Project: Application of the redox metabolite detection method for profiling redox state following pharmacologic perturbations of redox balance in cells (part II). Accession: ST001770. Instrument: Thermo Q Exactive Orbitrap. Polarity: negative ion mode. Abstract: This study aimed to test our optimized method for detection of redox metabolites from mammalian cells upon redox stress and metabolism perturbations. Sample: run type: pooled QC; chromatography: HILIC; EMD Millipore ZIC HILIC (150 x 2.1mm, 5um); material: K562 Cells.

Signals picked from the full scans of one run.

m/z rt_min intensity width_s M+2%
248.979 10.54 1.3e5 4 -
377.014 10.54 1.1e5 6 -
440.999 10.54 1.1e5 9 -
390.037 10.54 1.0e5 6 -
230.968 10.54 1.0e5 5 -
426.058 10.54 8.3e4 7 -
326.974 10.54 8.0e4 7 -
155.000 10.54 7.9e4 11 -
266.989 10.54 5.9e4 3 -
423.023 10.56 2.3e5 5 -
303.049 10.56 1.8e5 10 -
406.033 10.56 1.4e5 9 -
279.940 10.56 1.1e5 9 -
278.948 10.56 7.8e4 10 -
459.032 10.56 5.7e4 6 -
434.865 10.57 2.3e5 16 -
239.035 10.57 2.2e5 11 -
453.994 10.57 1.8e5 8 -
446.949 10.57 1.1e5 7 -
336.888 10.57 1.1e5 17 -
424.967 10.57 1.0e5 7 -
122.991 10.57 9.2e4 52 -
156.949 10.57 8.0e4 11 -
245.007 10.57 7.9e4 4 -
378.014 10.57 7.7e4 15 -
520.965 10.57 7.3e4 7 -
489.042 10.57 7.2e4 6 -
219.063 10.57 7.1e4 13 -
194.997 10.57 6.7e4 9 -
422.027 10.57 6.6e4 7 -
330.871 10.57 6.5e4 14 -
595.950 10.57 6.2e4 11 -
544.926 10.57 6.0e4 9 -
693.930 10.57 5.9e4 13 -
330.953 10.57 5.7e4 7 -
322.045 10.59 7.6e4 12 -
646.787 10.59 5.7e4 7 -
288.997 10.61 1.0e6 10 -
174.947 10.61 2.7e5 28 -
103.004 10.61 1.9e5 13 -
405.984 10.61 1.7e5 12 -
402.996 10.61 1.4e5 10 -
502.952 10.61 1.3e5 14 -
304.992 10.61 1.3e5 33 -
154.981 10.61 7.9e4 11 -
118.041 10.61 7.8e4 48 -
473.081 10.61 7.6e4 16 -
414.887 10.61 6.9e4 13 -
343.949 10.63 7.3e5 10 6
526.824 10.63 1.8e5 13 -
630.822 10.63 1.6e5 13 -
608.838 10.63 8.4e4 12 -
390.901 10.64 9.9e5 12 -
610.803 10.64 3.4e5 11 12
510.862 10.64 3.3e5 12 -
96.973 10.64 3.3e5 9 -
412.871 10.64 3.2e5 14 -
488.878 10.64 3.0e5 10 -
194.956 10.64 2.6e5 15 -
118.952 10.64 2.0e5 15 -
624.804 10.64 1.8e5 12 -
534.804 10.64 1.7e5 13 -
228.028 10.64 1.4e5 20 -
586.856 10.64 1.4e5 8 -
308.005 10.64 1.3e5 11 -
401.016 10.64 1.2e5 21 -
478.922 10.64 1.1e5 13 -
632.785 10.64 8.7e4 12 -
380.946 10.64 7.9e4 9 -
698.909 10.64 7.9e4 8 -
316.870 10.64 7.0e4 9 -
216.929 10.68 1.0e6 19 -
196.951 10.68 5.6e5 17 -
98.974 10.68 3.6e5 22 -
198.918 10.68 3.3e5 17 -
178.940 10.68 2.8e5 19 -
475.991 10.68 2.5e5 13 -
436.829 10.68 1.7e5 12 -
246.073 10.68 1.6e5 12 -
280.036 10.68 1.6e5 21 -
250.972 10.68 1.3e5 12 -
573.968 10.68 1.2e5 13 -
308.058 10.68 1.1e5 19 -
574.938 10.68 8.2e4 15 -
378.982 10.68 7.7e4 12 -
496.864 10.68 7.0e4 8 -
374.958 10.68 6.9e4 9 -
371.067 10.68 6.1e4 11 -
578.961 10.68 6.0e4 17 -
319.038 10.72 4.0e5 11 -
532.843 10.72 2.9e5 15 -
294.928 10.72 2.0e5 12 -
476.959 10.72 1.8e5 13 -
176.928 10.72 1.8e5 13 -
398.887 10.72 1.4e5 12 -
155.108 10.72 9.2e4 45 -
728.798 10.72 9.2e4 11 -
428.847 10.72 9.2e4 14 -
254.698 10.72 7.7e4 9 -
576.900 10.72 7.0e4 11 -
276.980 10.72 6.7e4 13 -
316.910 10.72 6.5e4 13 -
133.010 10.75 4.8e5 11 -
194.938 10.75 3.0e5 15 -
230.991 10.75 2.3e5 13 -
135.945 10.75 1.9e5 22 -
335.990 10.75 1.8e5 9 -
454.977 10.75 1.7e5 17 -
338.989 10.75 1.5e5 13 -
403.557 10.75 1.3e5 12 -
238.977 10.75 1.1e5 13 -
133.055 10.75 1.1e5 13 -
323.062 10.75 1.1e5 14 -
393.013 10.75 9.1e4 9 -
293.928 10.75 8.3e4 8 -
252.973 10.75 8.0e4 9 -
296.895 10.75 7.9e4 15 -
424.042 10.75 7.8e4 5 -
220.147 10.75 7.8e4 3 -
397.891 10.75 6.6e4 11 -
249.150 10.75 6.6e4 54 -
410.956 10.75 6.2e4 4 -
319.012 10.77 2.0e5 10 -
348.026 10.77 9.9e4 11 -
437.178 10.77 9.8e4 15 -
269.027 10.77 8.0e4 12 -
71.014 10.79 6.2e5 17 -
307.008 10.79 5.2e5 12 -
349.023 10.79 4.4e5 12 -
334.880 10.79 4.0e5 23 -
274.025 10.79 3.9e5 6 52
238.012 10.79 3.9e5 11 -
72.993 10.79 2.1e5 13 -
290.982 10.79 2.1e5 5 -
739.894 10.79 2.0e5 22 -
351.038 10.79 1.9e5 12 -
314.993 10.79 1.7e5 14 -
409.147 10.79 1.7e5 22 -
339.201 10.79 1.5e5 25 -
241.218 10.79 1.4e5 100 -
821.895 10.79 1.3e5 15 -
137.987 10.79 1.3e5 48 -
837.873 10.79 1.3e5 13 -
119.017 10.79 1.2e5 9 -
347.003 10.79 1.1e5 6 -
225.062 10.79 1.0e5 8 -
350.042 10.79 8.7e4 6 -
398.957 10.79 8.3e4 11 -
444.033 10.79 7.4e4 13 -
519.205 10.79 7.3e4 17 -
299.015 10.81 4.1e5 12 -
364.945 10.81 8.8e4 12 -
496.933 10.81 6.1e4 12 -
273.002 10.82 6.3e5 12 -
177.004 10.82 5.7e5 19 -
125.024 10.82 5.2e5 15 -
254.914 10.82 4.6e5 13 -
96.960 10.82 3.8e5 24 -
311.169 10.82 3.2e5 18 -
377.014 10.82 3.1e5 11 -
321.064 10.82 2.7e5 7 -
421.228 10.82 2.6e5 17 -
397.081 10.82 2.4e5 9 -
159.030 10.82 2.3e5 15 -
236.903 10.82 2.1e5 11 -
285.997 10.82 1.9e5 12 -
196.895 10.82 1.7e5 22 -
96.973 10.82 1.6e5 11 -
239.078 10.82 1.6e5 6 -
345.024 10.82 1.4e5 10 -
226.013 10.82 1.4e5 10 -
177.041 10.82 1.3e5 17 -
519.052 10.82 1.1e5 16 -
314.980 10.82 1.1e5 10 -
285.019 10.82 1.1e5 7 -
215.033 10.82 1.0e5 11 -
312.965 10.82 1.0e5 9 -
263.039 10.82 7.8e4 6 -
320.453 10.82 7.5e4 4 -
427.055 10.82 7.2e4 15 -
261.150 10.82 7.1e4 9 -
636.932 10.82 7.0e4 6 -
661.981 10.82 6.5e4 6 -
282.967 10.82 6.4e4 6 -
320.068 10.82 6.1e4 6 -
628.941 10.82 5.9e4 4 -
359.120 10.84 3.4e5 9 -
365.054 10.84 1.2e5 9 -
128.035 10.86 9.8e5 48 -
723.915 10.86 9.0e5 19 20
516.974 10.86 7.9e5 10 -
312.464 10.86 6.7e5 10 -
603.967 10.86 6.2e5 12 -
264.474 10.86 6.0e5 15 -
708.026 10.86 6.0e5 11 16
141.019 10.86 3.3e5 15 -
201.038 10.86 3.3e5 11 -
395.064 10.86 3.2e5 11 -
325.185 10.86 3.0e5 25 -
353.508 10.86 3.0e5 6 -
641.915 10.86 3.0e5 13 -
342.523 10.86 2.6e5 6 -
492.943 10.86 2.4e5 16 -
252.491 10.86 2.0e5 13 -
193.036 10.86 2.0e5 15 -
361.018 10.86 2.0e5 13 -
423.162 10.86 1.8e5 14 -
370.979 10.86 1.4e5 11 -
297.153 10.86 1.4e5 7 -
429.021 10.86 1.4e5 10 -
271.464 10.86 1.4e5 14 -
143.072 10.86 1.3e5 107 -
379.029 10.86 1.3e5 10 -
187.098 10.86 1.2e5 32 -
270.986 10.86 1.1e5 14 -
213.186 10.86 1.1e5 126 -
74.991 10.86 1.1e5 91 -
745.900 10.86 1.1e5 35 -
361.453 10.86 1.1e5 9 -
451.051 10.86 9.9e4 9 -
143.035 10.86 9.1e4 26 -
250.145 10.86 9.1e4 7 -
379.070 10.86 8.8e4 9 -
674.929 10.86 8.7e4 13 -
223.028 10.86 8.6e4 6 -
396.084 10.86 8.1e4 9 -
584.941 10.86 8.1e4 9 -
781.463 10.86 8.0e4 11 -
626.440 10.86 7.7e4 11 -
354.506 10.86 7.3e4 4 -
88.040 10.86 7.3e4 19 -
437.035 10.86 7.1e4 19 -
523.999 10.86 7.1e4 17 -
435.056 10.86 7.0e4 6 -
317.033 10.86 6.3e4 9 -
492.873 10.86 6.2e4 11 -
224.083 10.86 5.9e4 31 -
309.047 10.86 5.7e4 16 -
676.427 10.86 5.6e4 6 -
392.904 10.88 2.9e5 15 -
517.474 10.88 2.2e5 12 -
561.948 10.88 1.4e5 15 -
656.891 10.88 9.5e4 12 -
549.063 10.88 7.2e4 11 -
576.924 10.88 5.7e4 13 -
545.969 10.90 3.6e5 15 11
174.017 10.90 3.4e5 30 -
235.014 10.90 2.1e5 12 -
467.045 10.90 1.6e5 14 -
576.951 10.90 1.5e5 10 -
118.999 10.90 1.3e5 19 -
136.950 10.90 1.2e5 17 -
351.058 10.90 1.1e5 10 -
565.963 10.90 1.0e5 10 -
230.997 10.90 9.4e4 10 -
313.463 10.90 9.4e4 5 -
394.068 10.90 9.4e4 11 -
126.499 10.90 9.1e4 13 -
566.961 10.90 8.6e4 6 -
682.918 10.90 8.5e4 9 -
573.951 10.90 7.8e4 5 -
459.032 10.90 7.6e4 11 -
321.047 10.90 7.3e4 6 -
312.172 10.90 6.9e4 11 -
309.102 10.90 6.9e4 19 -
422.231 10.90 6.8e4 9 -
313.997 10.90 6.7e4 4 -
278.052 10.90 6.6e4 4 -
265.148 10.90 6.3e4 14 -
236.042 10.90 5.7e4 9 -
383.048 10.90 5.6e4 11 -
346.057 10.92 2.5e5 26 -
278.952 10.92 2.3e5 12 -
543.935 10.92 2.2e5 18 -
647.920 10.92 1.1e5 19 -
261.008 10.93 9.8e5 12 6
134.047 10.93 5.7e5 24 -
558.913 10.93 3.7e5 15 -
627.936 10.93 2.2e5 14 -
152.927 10.93 1.6e5 35 -
505.958 10.93 1.5e5 6 -
312.978 10.93 1.0e5 19 -
549.939 10.93 1.0e5 15 -
417.008 10.93 9.5e4 7 -
524.963 10.93 9.1e4 9 -
532.449 10.93 8.5e4 10 -
264.976 10.93 8.5e4 9 -
183.103 10.93 8.5e4 57 -
74.994 10.93 7.7e4 11 -
394.902 10.93 6.4e4 6 -
675.928 10.93 5.7e4 11 -
532.844 10.93 5.6e4 4 -
497.056 10.95 1.7e5 11 -
535.038 10.97 6.4e5 11 2
170.997 10.97 2.8e5 35 -
404.000 10.97 2.5e5 16 -
203.068 10.97 2.2e5 15 -
304.983 10.97 2.0e5 20 -
226.996 10.97 1.9e5 11 -
792.051 10.97 1.2e5 9 -
391.034 10.97 1.2e5 11 -
519.190 10.97 1.1e5 18 -
155.000 10.97 1.0e5 9 -
185.155 10.97 8.5e4 98 -
528.460 10.97 6.8e4 7 -
335.158 10.97 6.7e4 14 -
365.037 10.97 6.6e4 6 -
500.973 10.97 5.9e4 13 -
383.027 10.99 3.7e5 13 -
94.981 11.00 1.0e6 13 -
135.024 11.00 2.7e5 13 -
182.997 11.00 2.3e5 13 -
469.030 11.00 1.1e5 10 -
424.042 11.00 8.5e4 12 -
119.035 11.00 7.0e4 13 -
123.902 11.00 7.0e4 15 -
184.002 11.00 6.9e4 9 -
111.020 11.00 6.7e4 17 -
129.039 11.00 6.6e4 33 -
277.145 11.00 5.9e4 12 -
425.040 11.04 3.2e5 22 -
407.028 11.04 2.7e5 22 -
101.061 11.04 2.3e5 191 -
209.019 11.04 1.7e5 22 -
629.252 11.04 1.3e5 17 -
546.503 11.04 1.3e5 14 -
323.029 11.04 1.2e5 7 -
565.086 11.04 1.2e5 15 -
533.207 11.04 9.6e4 24 -
346.948 11.04 9.0e4 13 -
440.999 11.04 7.6e4 17 -
565.108 11.04 6.6e4 11 -
287.054 11.04 6.0e4 13 -
308.979 11.06 2.9e5 13 -
152.986 11.08 3.7e5 11 -
415.037 11.08 3.5e5 16 2
272.000 11.08 2.7e5 12 -
536.960 11.08 2.3e5 9 -
456.993 11.08 1.5e5 12 -
211.002 11.08 1.2e5 15 -
735.988 11.08 8.6e4 9 -
306.940 11.08 6.2e4 20 -
405.000 11.08 6.2e4 15 -
438.983 11.11 4.0e5 12 -
587.032 11.11 2.6e5 13 -
228.997 11.11 2.2e5 14 -
782.990 11.11 1.3e5 17 -
387.093 11.11 1.3e5 11 -
273.025 11.11 1.2e5 19 -
155.000 11.11 9.8e4 11 -
157.012 11.11 9.6e4 22 -
169.087 11.11 6.8e4 22 -
155.072 11.11 5.7e4 28 -
289.116 11.13 8.6e5 11 -
326.974 11.13 2.5e5 17 -
685.011 11.15 4.1e5 14 6
135.025 11.15 3.3e5 17 -
328.938 11.15 1.3e5 23 -
142.999 11.15 7.1e4 46 -
271.105 11.15 6.6e4 10 -
135.072 11.15 5.7e4 13 -
135.048 11.15 5.6e4 15 -
341.110 11.15 5.6e4 9 -
437.019 11.17 6.9e4 11 -
189.052 11.18 4.1e5 13 -
112.988 11.18 2.8e5 78 -
536.069 11.18 2.3e5 12 -
527.066 11.18 1.6e5 16 -
74.025 11.18 8.3e4 30 -
102.056 11.18 7.1e4 85 -
185.082 11.18 7.0e4 30 -
104.035 11.18 6.9e4 13 -
348.956 11.18 6.6e4 14 -
136.962 11.18 5.9e4 15 -
145.062 11.18 5.7e4 35 -
362.052 11.20 1.2e5 12 -
91.022 11.22 8.2e5 9 -
742.072 11.22 2.1e5 13 -
417.022 11.22 1.5e5 26 -
332.063 11.22 7.5e4 14 -
200.174 11.22 5.6e4 30 -
175.036 11.26 2.5e5 9 -
349.055 11.26 2.5e5 22 -
426.956 11.26 2.1e5 35 -
178.051 11.26 1.7e5 15 -
304.062 11.26 1.2e5 11 -
481.001 11.26 9.7e4 15 -
309.507 11.26 6.3e4 12 -
157.051 11.26 5.8e4 87 -
489.027 11.28 5.7e4 13 -
357.000 11.29 9.9e5 12 4
254.991 11.29 6.0e5 12 -
467.045 11.29 5.4e5 12 8
523.058 11.29 4.7e5 12 11
519.053 11.29 3.5e5 9 -
132.030 11.29 3.5e5 15 -
447.064 11.29 2.0e5 13 -
476.959 11.29 1.3e5 14 -
199.001 11.29 1.2e5 15 -
197.995 11.29 1.1e5 15 -
